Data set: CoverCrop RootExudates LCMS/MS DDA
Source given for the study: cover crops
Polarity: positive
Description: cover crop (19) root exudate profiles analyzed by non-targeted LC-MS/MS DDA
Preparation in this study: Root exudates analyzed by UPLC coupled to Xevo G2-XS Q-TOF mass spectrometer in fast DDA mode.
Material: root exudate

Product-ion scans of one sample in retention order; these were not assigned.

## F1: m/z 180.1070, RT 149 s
	120.0808: 1824
	121.0888: 4573
	122.0929: 301
	131.0725: 302
	132.0808: 729
	134.0949: 474
	134.1021: 348
	146.0965: 10000
	147.1034: 3164
	162.1277: 8486
	163.1310: 716

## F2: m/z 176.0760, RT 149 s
	72.0505: 527
	76.0504: 498
	77.0401: 908
	79.0526: 812
	79.0606: 600
	80.0518: 609
	89.0373: 793
	89.0437: 938
	92.0644: 710
	106.0660: 766
	106.0750: 637
	107.0583: 443
	107.0758: 1483
	107.0830: 870
	117.0378: 729
	117.0530: 425
	117.0597: 746
	118.0650: 1819
	119.0698: 987
	120.0798: 2013
	120.0871: 2262
	121.0876: 784
	123.0899: 637
	130.0643: 442
	132.0805: 1311
	133.0737: 720
	133.0869: 2390
	134.0921: 501
	134.0986: 708
	146.0963: 877
	147.0913: 576
	148.1122: 10000
	149.1156: 1735
	159.0964: 406
	160.0772: 637
	161.0830: 498

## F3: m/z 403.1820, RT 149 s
	84.0827: 1042
	96.0639: 1143
	109.0682: 1328
	112.0819: 1572
	118.0584: 1246
	120.0716: 1647
	121.1035: 1093
	129.0365: 10000
	130.0506: 1344
	145.0606: 1771
	154.0698: 1359
	160.0761: 1392
	162.0237: 1059
	162.0883: 1093
	175.1149: 1008
	176.0772: 1984
	177.0970: 3459
	182.1328: 1042
	187.1097: 1378
	189.0977: 1143
	190.0338: 1093
	215.1204: 1277
	224.1501: 1092
	247.1535: 1580
	257.0952: 1862
	257.1087: 2089
	259.1361: 1143
	277.1433: 1025
	287.1088: 1193
	288.1798: 1193
	305.1763: 1143
	385.1961: 1594
	385.2123: 1051
	385.2352: 1244
	386.1349: 1093
	386.2099: 1017

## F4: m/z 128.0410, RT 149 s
	56.0482: 1098
	58.0302: 2081
	60.0448: 1388
	68.0502: 1157
	77.0351: 1041
	80.0508: 2023
	80.0603: 1735
	82.0666: 1272
	83.0452: 1041
	83.0763: 1561
	102.0479: 10000
	103.0431: 1214
	104.0431: 1041
	112.0478: 1619

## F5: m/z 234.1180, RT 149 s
	108.0813: 732
	114.1015: 544
	120.0821: 1240
	121.0869: 5918
	122.0962: 2262
	132.0826: 1218
	134.0982: 1052
	145.0869: 1147
	145.0938: 1589
	145.0996: 1427
	146.0978: 4148
	147.0950: 1497
	147.1158: 834
	148.0960: 1066
	148.1129: 1516
	158.0964: 3018
	159.1060: 3115
	160.1115: 10000
	160.1206: 2244
	161.1189: 2749
	162.1285: 5947
	163.1335: 740
	172.1068: 3093
	172.1161: 2300
	173.1213: 2688
	174.0566: 709
	174.1242: 1344
	174.1312: 1141
	175.1251: 634
	176.1268: 529
	188.1410: 1331
	188.1503: 1268
	206.1046: 529
	216.1390: 1837
	217.1025: 551
	217.1400: 873

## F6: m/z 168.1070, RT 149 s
	77.0387: 3430
	77.0468: 2179
	79.0566: 1283
	82.0627: 1089
	83.0735: 1054
	91.0541: 7183
	91.0606: 1477
	93.0561: 1371
	93.0701: 8311
	94.0639: 5352
	94.0716: 1675
	95.0693: 3999
	95.0759: 5098
	108.0784: 1628
	108.0825: 3845
	109.0780: 3699
	110.0980: 10000
	111.0850: 1406
	115.0560: 1423
	122.0627: 1599
	124.0774: 4412
	125.0851: 3127
	125.1236: 984
	137.0705: 3311
	137.0779: 2080
	137.0867: 1037
	138.0710: 1483
	138.0788: 2194
	138.0887: 1805
	139.0891: 1019
	142.0642: 1300
	151.0640: 967
	153.0775: 7153
	162.1380: 1054
	166.0835: 1072
	168.1052: 4482

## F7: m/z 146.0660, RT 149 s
	91.0554: 876
	101.0430: 327
	128.0546: 389
	130.0660: 7231
	131.0728: 10000
	132.0775: 1186
	144.0866: 516

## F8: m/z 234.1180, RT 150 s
	107.0344: 323
	120.0806: 1176
	120.0877: 498
	121.0647: 338
	121.0892: 4277
	122.0965: 1399
	131.0714: 454
	134.1023: 771
	146.0957: 3975
	148.1209: 535
	158.0903: 392
	158.1005: 2512
	159.1048: 2771
	160.1119: 10000
	161.1197: 2576
	161.1324: 343
	162.1293: 3582
	163.0651: 383
	163.1309: 373
	164.1097: 929
	172.1148: 3901
	173.1224: 2008
	174.0970: 390
	174.1208: 582
	174.1377: 437
	176.1050: 491
	188.1036: 345
	188.1386: 781
	188.1465: 1260
	198.1276: 712
	198.1360: 502
	216.1087: 309
	216.1339: 1096
	216.1439: 1821
	217.1180: 392
	217.1378: 558

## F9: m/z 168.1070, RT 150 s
	67.0424: 738
	77.0369: 1234
	77.0418: 1388
	80.0473: 692
	80.0531: 1003
	80.0598: 1032
	81.0679: 1119
	82.0657: 4348
	91.0565: 7061
	93.0695: 6021
	94.0648: 7319
	95.0608: 1179
	95.0754: 6782
	105.0686: 681
	108.0788: 1244
	108.0863: 1890
	109.0731: 2998
	109.0810: 2129
	109.1018: 900
	110.0989: 10000
	111.0795: 1066
	111.1009: 1096
	115.0494: 1354
	115.0590: 2573
	122.0851: 750
	123.0844: 876
	124.0734: 2590
	124.0825: 916
	125.0808: 2075
	128.0532: 773
	137.0723: 3767
	138.0728: 978
	138.0825: 4963
	138.0904: 1593
	153.0843: 875
	154.0835: 715

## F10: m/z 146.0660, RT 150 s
	77.0405: 440
	91.0519: 476
	91.0582: 701
	103.0543: 367
	104.0574: 475
	117.0697: 342
	128.0530: 541
	130.0653: 7041
	131.0723: 10000
	132.0744: 1638
	144.0826: 1427

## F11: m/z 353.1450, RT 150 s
	82.0723: 558
	91.0554: 734
	113.0618: 590
	114.0538: 1148
	119.0562: 867
	124.0835: 648
	134.1030: 569
	140.0724: 590
	148.1126: 10000
	149.1062: 896
	150.0571: 641
	150.0983: 646
	163.0750: 693
	165.0644: 1014
	175.1644: 610
	178.1271: 692
	189.1504: 765
	195.1022: 2039
	205.1170: 781
	205.1412: 920
	210.1006: 646
	220.1073: 594
	222.1579: 647
	222.1771: 662
	224.0989: 703
	234.1439: 737
	239.1309: 569
	248.1299: 807
	249.1239: 1304
	264.1419: 1198
	264.1634: 590
	272.1247: 1210
	279.1917: 662
	281.1513: 1169
	336.1449: 906
	336.1901: 776

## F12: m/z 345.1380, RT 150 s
	79.0587: 719
	110.0684: 740
	112.0860: 1192
	112.1103: 726
	114.0533: 1107
	114.0611: 784
	123.0798: 10000
	123.0890: 2485
	124.0867: 1479
	127.0751: 909
	128.0732: 764
	129.1050: 760
	130.0993: 699
	132.0714: 853
	134.1005: 719
	136.0783: 1274
	144.0788: 914
	154.0596: 905
	160.0619: 1263
	160.0738: 1819
	161.0770: 735
	177.0849: 1317
	177.0953: 1581
	194.1184: 6807
	195.1194: 1531
	213.1398: 760
	215.0609: 945
	226.1209: 898
	244.1286: 3281
	247.0774: 894
	277.1657: 945
	281.1463: 801
	299.1824: 729
	327.1514: 750
	328.1267: 976
	345.1381: 904

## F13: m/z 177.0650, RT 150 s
	72.0428: 1053
	91.0522: 875
	91.0577: 2037
	93.0645: 2211
	94.0638: 1076
	106.0727: 1750
	107.0769: 1234
	108.0765: 1471
	115.0518: 1292
	117.0354: 2084
	120.0810: 5737
	121.0887: 10000
	130.0687: 2410
	130.0750: 999
	131.0759: 918
	132.0816: 2435
	132.0889: 933
	133.0909: 1119
	134.0953: 6689
	134.1038: 2979
	135.1059: 5366
	136.0772: 6294
	136.1144: 1191
	137.0856: 2544
	137.0924: 1257
	144.0759: 1779
	144.0998: 1177
	145.0887: 1743
	148.0788: 1836
	148.1105: 2324
	149.0726: 875
	150.0957: 1449
	160.1098: 1449
	162.0916: 9434
	163.1002: 2678
	177.0669: 1150

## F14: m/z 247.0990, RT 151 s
	94.0636: 2522
	111.0702: 1932
	112.1198: 3909
	114.0912: 2354
	120.0621: 2437
	123.0598: 2185
	123.0867: 3110
	124.0767: 2856
	128.0697: 6514
	132.0843: 3066
	134.9420: 3025
	136.0757: 3193
	137.0748: 2142
	141.0428: 2311
	142.0954: 3501
	143.0801: 5923
	144.0796: 2413
	144.0882: 7329
	146.0919: 1975
	148.1069: 3823
	158.0990: 10000
	160.1102: 4058
	164.0801: 1932
	169.0536: 2354
	170.0663: 2101
	171.1052: 2942
	172.1116: 6133
	173.1274: 2269
	176.1048: 2354
	183.0610: 1932
	186.0816: 2227
	190.0842: 2017
	190.1337: 4370
	204.1418: 2017
	229.1409: 2101
	230.1167: 3865

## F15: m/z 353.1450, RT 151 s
	70.0653: 977
	86.1008: 695
	109.0713: 1097
	111.0439: 695
	122.0663: 906
	122.0978: 675
	124.0751: 1124
	124.0843: 1075
	136.0780: 1219
	140.0879: 810
	148.1138: 10000
	156.0791: 745
	161.0817: 937
	164.1053: 765
	165.0988: 635
	169.0329: 645
	172.0741: 655
	176.1073: 997
	177.1038: 705
	205.0991: 634
	205.1127: 715
	205.1495: 705
	208.1033: 1108
	221.1703: 645
	234.1329: 1130
	236.1275: 693
	239.1375: 681
	249.1202: 1155
	249.1374: 668
	262.1895: 917
	297.1475: 635
	299.1483: 977
	300.1675: 1060
	307.1693: 2064
	335.1865: 846
	336.1601: 1915

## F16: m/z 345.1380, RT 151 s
	70.0649: 831
	104.1115: 453
	109.0610: 434
	110.0735: 588
	114.0509: 450
	114.0561: 1038
	116.0748: 1085
	118.0675: 486
	120.0834: 482
	122.0967: 473
	123.0803: 10000
	123.0897: 1498
	124.0831: 557
	129.0986: 838
	129.1073: 632
	132.0648: 1205
	132.0863: 441
	136.0789: 797
	152.1067: 461
	154.0562: 508
	154.0648: 704
	169.0910: 543
	177.0972: 474
	182.1227: 447
	183.1019: 441
	194.1184: 6509
	212.1239: 441
	225.1092: 511
	226.1626: 692
	244.1305: 839
	256.1010: 792
	264.1415: 479
	285.1470: 1322
	327.1637: 1233
	328.1527: 506
	329.1406: 664

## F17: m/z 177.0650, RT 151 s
	54.0409: 1036
	76.0559: 1313
	79.0573: 1719
	80.0501: 964
	91.0502: 1429
	91.0568: 1251
	94.0704: 1716
	106.0711: 952
	108.0809: 1884
	117.0594: 2296
	119.0706: 1066
	120.0787: 1097
	120.0832: 2742
	121.0872: 5869
	121.0946: 3411
	122.1004: 1151
	130.0665: 861
	132.0795: 1495
	132.0874: 1307
	133.0774: 1168
	134.0975: 9287
	135.0801: 1007
	135.0988: 3110
	135.1094: 2949
	136.0767: 5874
	136.0865: 1422
	137.0816: 2219
	144.0763: 1159
	145.0885: 3804
	145.1001: 861
	148.1113: 3384
	150.0952: 1114
	160.1125: 1713
	161.1050: 1606
	162.0915: 10000
	163.1001: 2041

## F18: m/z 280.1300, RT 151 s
	96.0540: 1573
	110.0675: 1420
	120.0822: 5000
	121.0882: 1565
	122.1065: 1453
	123.0788: 2925
	132.0766: 1437
	134.0593: 2018
	134.0938: 2578
	134.1026: 1857
	136.0601: 9189
	136.0673: 7300
	148.1147: 1962
	150.0943: 2224
	152.0509: 1710
	153.0726: 3054
	162.0397: 7144
	162.0515: 1427
	164.1109: 1700
	172.0948: 1674
	175.0989: 1475
	176.1053: 2566
	198.1167: 2188
	201.0463: 2001
	202.0509: 4001
	202.0598: 2720
	206.1200: 3164
	220.1067: 1591
	220.1359: 1500
	222.1127: 10000
	223.1196: 1659
	234.1528: 2173
	235.1393: 2184
	235.1571: 2947
	262.1438: 3796
	263.1286: 1486

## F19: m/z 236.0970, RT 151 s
	91.0590: 2659
	97.0650: 2133
	105.0741: 1641
	107.0882: 1929
	119.0869: 2035
	120.0810: 2264
	121.0417: 1740
	121.0814: 1370
	121.0875: 3508
	122.0968: 9385
	130.0780: 1431
	131.0777: 1630
	132.0773: 2141
	132.0850: 1458
	136.0796: 1917
	136.1082: 1530
	139.0475: 1460
	139.0573: 1936
	145.1012: 2625
	146.0974: 2445
	148.0793: 1411
	148.1130: 3086
	151.0630: 1427
	158.0982: 2445
	160.0838: 1371
	160.1119: 2478
	161.0888: 3528
	161.1263: 1818
	162.1277: 10000
	172.1141: 2297
	176.1039: 3083
	177.1131: 1378
	190.1236: 6333
	218.1205: 2128
	218.1544: 1707
	220.0819: 1312

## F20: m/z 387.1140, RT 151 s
	126.0533: 556
	135.0801: 448
	144.0814: 10000
	145.0557: 396
	145.0652: 406
	145.0857: 798
	156.0793: 2346
	157.0847: 331
	160.0759: 347
	171.0950: 319
	177.0930: 599
	183.0922: 388
	185.1090: 395
	208.1049: 319
	211.0917: 362
	211.1598: 345
	217.0928: 938
	217.1063: 800
	218.1048: 383
	229.0966: 2502
	229.1118: 394
	230.1019: 315
	274.1872: 912
	286.1453: 319
	351.1642: 479
	369.2305: 381
	382.1824: 344

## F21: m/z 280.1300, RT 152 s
	112.1123: 823
	119.0336: 1056
	120.0806: 1864
	120.0891: 782
	121.0905: 978
	122.0971: 1234
	123.0624: 806
	123.0825: 1508
	124.0866: 895
	124.1153: 1193
	129.0592: 681
	134.0597: 1041
	134.0690: 731
	136.0618: 10000
	145.0854: 714
	149.1042: 845
	149.1270: 725
	162.0422: 4270
	162.0887: 645
	164.0716: 942
	165.0776: 1716
	192.1364: 1209
	198.1104: 709
	201.0451: 1520
	202.0441: 1339
	202.0575: 986
	202.1194: 839
	202.1295: 814
	204.1035: 847
	205.1297: 685
	206.1233: 704
	222.1123: 5195
	235.1432: 3306
	245.1325: 677
	262.1487: 1080
	263.1418: 734

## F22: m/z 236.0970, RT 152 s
	91.0548: 5420
	94.0676: 2825
	95.0620: 2496
	107.0848: 1881
	108.0813: 3555
	115.0747: 3076
	120.0824: 6284
	121.0427: 3132
	121.0874: 4094
	122.0568: 2075
	122.0939: 7808
	122.1017: 5874
	124.0761: 2172
	130.0714: 2595
	132.0804: 6899
	134.0954: 2886
	135.1010: 2681
	136.0406: 2114
	137.0837: 1960
	139.0553: 2942
	145.1016: 2440
	146.0957: 3386
	147.1044: 2876
	148.0779: 2498
	148.1118: 5054
	158.1022: 2805
	160.1024: 2002
	162.1281: 10000
	162.1371: 2695
	172.1132: 3269
	176.1058: 3152
	178.1268: 1951
	190.0889: 2615
	190.1235: 6162
	218.1194: 2185
	218.1520: 2903

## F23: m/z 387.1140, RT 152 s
	112.1114: 341
	144.0806: 10000
	145.0828: 479
	145.0910: 369
	156.0786: 1492
	171.0933: 315
	217.0967: 1116
	217.1155: 323
	229.0980: 2166
	229.1161: 514

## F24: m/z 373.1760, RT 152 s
	70.0653: 3608
	99.0589: 3030
	112.1178: 3911
	114.0536: 3071
	115.0638: 1653
	116.0722: 1763
	118.0706: 1648
	126.0880: 1625
	133.0721: 3333
	145.0604: 4187
	146.0988: 1786
	150.0904: 3499
	153.0934: 2479
	160.0726: 7905
	168.1049: 10000
	168.1121: 2625
	169.0902: 3469
	170.0947: 1570
	176.1248: 1625
	177.0967: 7651
	215.1125: 3345
	222.1167: 1797
	223.0673: 2010
	240.1332: 2671
	252.0889: 2203
	254.1059: 1763
	254.1498: 1820
	255.1669: 3499
	272.1545: 3289
	272.1646: 2048
	277.0790: 2617
	293.1333: 1901
	298.1420: 1720
	314.0865: 1813
	341.1763: 1625
	356.1699: 1735

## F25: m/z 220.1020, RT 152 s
	121.0881: 1028
	121.0954: 342
	134.0936: 348
	138.0579: 411
	144.0817: 393
	145.0891: 2917
	146.0975: 1127
	158.0970: 1873
	159.1039: 6494
	160.1114: 4224
	161.1192: 372
	172.1117: 1438
	172.1190: 514
	174.1281: 10000
	175.1290: 874
	175.1377: 372
	202.1249: 988

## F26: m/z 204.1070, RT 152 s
	108.0836: 338
	120.0833: 716
	121.0901: 1482
	131.0722: 374
	134.0969: 536
	145.0877: 647
	146.0976: 2458
	146.1058: 659
	147.1010: 511
	147.1079: 405
	160.1130: 6616
	161.1216: 1063
	162.1289: 10000
	163.1299: 497
	163.1437: 317
	186.1317: 323

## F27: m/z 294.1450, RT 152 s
	70.0634: 2593
	70.0690: 1915
	72.0489: 1752
	81.0568: 1962
	95.0598: 1876
	97.0677: 1729
	120.0805: 10000
	120.0877: 2820
	122.0994: 6074
	134.0997: 3083
	135.0890: 2756
	136.1133: 3618
	137.1105: 1835
	150.0982: 2971
	155.0829: 2125
	160.1114: 2031
	164.1094: 4951
	172.1151: 2242
	180.1048: 3352
	187.1189: 1799
	188.1066: 2172
	192.1327: 1938
	195.0916: 1725
	205.1337: 2096
	206.1216: 3950
	216.1431: 2308
	232.0962: 1892
	237.0501: 1752
	237.1319: 1938
	238.1451: 3682
	238.1576: 2499
	249.1256: 3704
	249.1587: 2566
	250.1660: 1844
	258.1477: 1821
	277.1531: 1868

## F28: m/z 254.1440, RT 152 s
	91.0620: 1833
	95.0604: 1525
	96.0867: 2676
	97.0654: 2140
	108.0819: 1505
	109.0781: 2681
	110.0682: 1833
	120.0783: 1434
	121.0840: 3069
	121.0932: 3796
	122.0996: 10000
	123.0841: 2095
	124.0750: 1514
	136.0826: 1575
	136.1223: 5620
	139.0147: 1646
	144.0804: 1975
	145.0970: 1833
	146.1003: 2084
	149.0669: 1764
	157.0827: 1927
	160.1190: 2257
	161.1168: 1505
	162.1267: 4270
	162.1341: 2476
	168.1325: 1707
	168.1432: 2034
	184.1146: 1952
	190.1170: 1865
	190.1599: 2515
	195.1236: 1591
	200.1466: 2563
	208.1341: 1622
	209.1292: 1810
	218.1525: 7969
	237.0970: 2004

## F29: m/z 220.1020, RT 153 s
	121.0887: 1232
	145.0895: 3230
	146.0960: 1121
	158.0974: 1542
	159.1041: 6084
	160.1112: 4163
	161.1201: 320
	172.1138: 1283
	174.1279: 10000
	175.1301: 782
	202.1220: 761

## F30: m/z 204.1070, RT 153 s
	108.0829: 426
	120.0811: 764
	121.0902: 1798
	134.0961: 409
	145.0882: 750
	146.0963: 2664
	147.0985: 452
	147.1074: 767
	160.1125: 6807
	161.1136: 809
	162.1285: 10000
	163.1312: 794

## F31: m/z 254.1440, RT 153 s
	84.0827: 2209
	91.0562: 2418
	109.1073: 2983
	120.0798: 2729
	121.0757: 3193
	121.0837: 3457
	121.0901: 6558
	121.0977: 2717
	122.0961: 10000
	124.0838: 3042
	134.0970: 2388
	135.0834: 3523
	136.0732: 5166
	136.0853: 3933
	137.0782: 2189
	141.0695: 2986
	145.0904: 2209
	148.1112: 5742
	148.1192: 3218
	149.0784: 2727
	150.0920: 2598
	160.1111: 4622
	162.1263: 5820
	172.1169: 2184
	173.1068: 2239
	176.1070: 4038
	177.1096: 2274
	178.0763: 2269
	190.0858: 2156
	200.1469: 5762
	203.1401: 3074
	218.1513: 7764
	218.1655: 7524
	219.1497: 2361
	240.1363: 3403
	254.1417: 2656

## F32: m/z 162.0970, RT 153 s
	77.0414: 357
	80.0486: 789
	91.0553: 430
	106.0639: 473
	118.0650: 578
	120.0813: 1181
	121.0890: 2969
	130.0678: 310
	131.0721: 651
	132.0828: 1475
	146.0968: 10000
	147.1055: 2343

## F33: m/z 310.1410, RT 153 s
	98.0604: 3760
	108.0821: 4728
	122.0637: 5775
	122.1014: 5239
	123.0823: 3876
	123.0918: 6494
	128.0571: 5869
	132.0630: 4728
	132.0723: 3738
	133.0658: 3987
	134.0973: 5183
	139.0944: 4955
	152.1146: 3817
	159.1001: 4728
	161.0975: 5812
	162.0950: 3987
	166.0917: 5982
	176.1075: 10000
	179.1156: 9099
	204.1447: 8766
	205.1470: 5698
	209.1209: 6851
	210.1228: 5353
	218.1227: 5296
	222.1155: 5126
	246.1528: 5584
	247.0830: 5394
	250.1523: 6287
	256.1323: 3718
	264.1324: 3969
	264.1681: 4476
	274.1600: 6380
	292.1645: 3987
	292.1916: 5012
	293.1495: 7520
	293.1725: 3817

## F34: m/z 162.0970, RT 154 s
	80.0508: 587
	120.0783: 440
	120.0894: 303
	121.0879: 2534
	121.0955: 582
	131.0713: 374
	131.0786: 403
	132.0805: 680
	145.0890: 337
	146.0966: 10000
	147.0989: 1508
	147.1085: 570

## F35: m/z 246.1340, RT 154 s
	71.0479: 781
	88.0415: 953
	91.0549: 873
	99.0424: 2676
	99.0485: 4536
	100.0523: 850
	111.0440: 850
	112.1139: 2262
	116.0737: 735
	123.0324: 827
	124.0808: 1550
	128.0749: 1332
	129.0690: 1371
	134.0945: 1217
	135.1060: 841
	138.0951: 930
	138.1043: 1079
	144.0805: 2727
	146.0809: 4229
	147.0924: 735
	150.0957: 953
	156.0825: 907
	160.1031: 953
	166.1222: 1183
	168.0784: 838
	172.1035: 796
	172.1124: 836
	173.0793: 1125
	175.0935: 746
	188.1344: 1289
	200.1190: 827
	203.1560: 769
	215.0895: 994
	228.1579: 10000
	229.1375: 758
	229.1616: 1854

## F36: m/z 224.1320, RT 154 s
	82.0639: 2620
	91.0507: 1165
	91.0586: 7622
	108.0863: 1833
	119.0888: 1154
	120.0834: 1880
	121.0838: 1335
	121.0907: 5098
	122.0949: 1534
	124.0734: 1702
	125.0337: 2242
	131.0729: 1044
	134.0918: 2573
	134.1028: 3953
	135.1031: 10000
	135.1135: 1342
	136.1067: 2150
	143.0760: 1149
	143.0883: 1388
	145.0853: 2137
	145.0948: 2644
	146.0978: 5977
	148.1142: 1141
	150.0883: 1010
	159.1011: 1560
	160.1108: 7959
	161.1179: 1148
	162.1318: 1017
	164.1332: 3147
	173.1217: 1494
	176.1521: 2242
	178.1229: 7876
	188.1145: 1888
	188.1472: 4060
	189.1440: 1049
	206.1565: 2133

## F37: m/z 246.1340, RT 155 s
	74.0605: 1100
	74.0651: 698
	81.0554: 723
	83.0864: 624
	85.0365: 525
	88.0459: 1025
	99.0385: 977
	99.0428: 2402
	99.0487: 1941
	99.0544: 574
	111.0838: 691
	124.0776: 628
	128.0706: 2272
	130.0686: 895
	134.1014: 938
	144.0807: 4199
	145.0824: 806
	146.0806: 2426
	146.0971: 629
	153.0935: 645
	158.0973: 775
	159.0946: 559
	160.0826: 576
	165.0675: 585
	165.1099: 628
	168.0590: 843
	173.1107: 865
	174.0896: 964
	182.0937: 679
	186.0570: 551
	200.1101: 594
	200.1173: 1013
	200.1437: 895
	210.1536: 585
	228.1595: 10000
	229.1627: 1360

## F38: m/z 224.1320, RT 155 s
	81.0440: 1582
	82.0676: 2683
	91.0559: 3547
	105.0709: 1572
	108.0846: 2382
	109.0728: 1512
	109.0863: 2235
	120.0817: 1676
	121.0873: 1646
	121.0941: 1989
	125.0198: 1791
	130.0640: 1426
	132.0876: 1483
	134.0971: 3408
	135.1048: 10000
	136.0505: 2069
	136.1132: 1443
	138.0914: 2156
	142.0828: 1561
	145.0897: 5913
	146.0865: 1661
	146.0981: 5552
	148.1087: 1688
	148.1178: 2700
	150.0926: 2000
	160.1124: 7534
	160.1226: 2141
	161.1126: 1593
	162.1274: 2729
	163.1331: 2086
	164.1078: 2312
	178.0950: 1433
	178.1202: 4570
	188.1100: 1635
	188.1455: 6885
	206.1530: 3098

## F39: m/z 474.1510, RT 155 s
	133.0603: 326
	245.1258: 444
	259.1216: 759
	267.1417: 311
	284.1144: 408
	327.1205: 10000
	327.1430: 446
	328.1163: 1050
	328.1310: 1450
	356.2070: 674

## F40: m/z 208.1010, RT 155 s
	84.9606: 5322
	95.0611: 4155
	103.0573: 1466
	106.0656: 2542
	107.0813: 2949
	108.0423: 1449
	108.0830: 3958
	109.0746: 1818
	109.0878: 2025
	120.0776: 1918
	121.0620: 1410
	121.0900: 4258
	122.0954: 3101
	123.0938: 2399
	127.0460: 2227
	131.0728: 2231
	134.0833: 2279
	134.0953: 4854
	135.0848: 2023
	135.0983: 4099
	136.0772: 1892
	136.1088: 1716
	146.0937: 1858
	147.1052: 2695
	148.0800: 2510
	148.1065: 4990
	149.1196: 1517
	149.1278: 1493
	162.0902: 2227
	162.1261: 6748
	162.1351: 7808
	163.1229: 9297
	172.1089: 2949
	172.1172: 3042
	190.1233: 10000
	191.1279: 2085
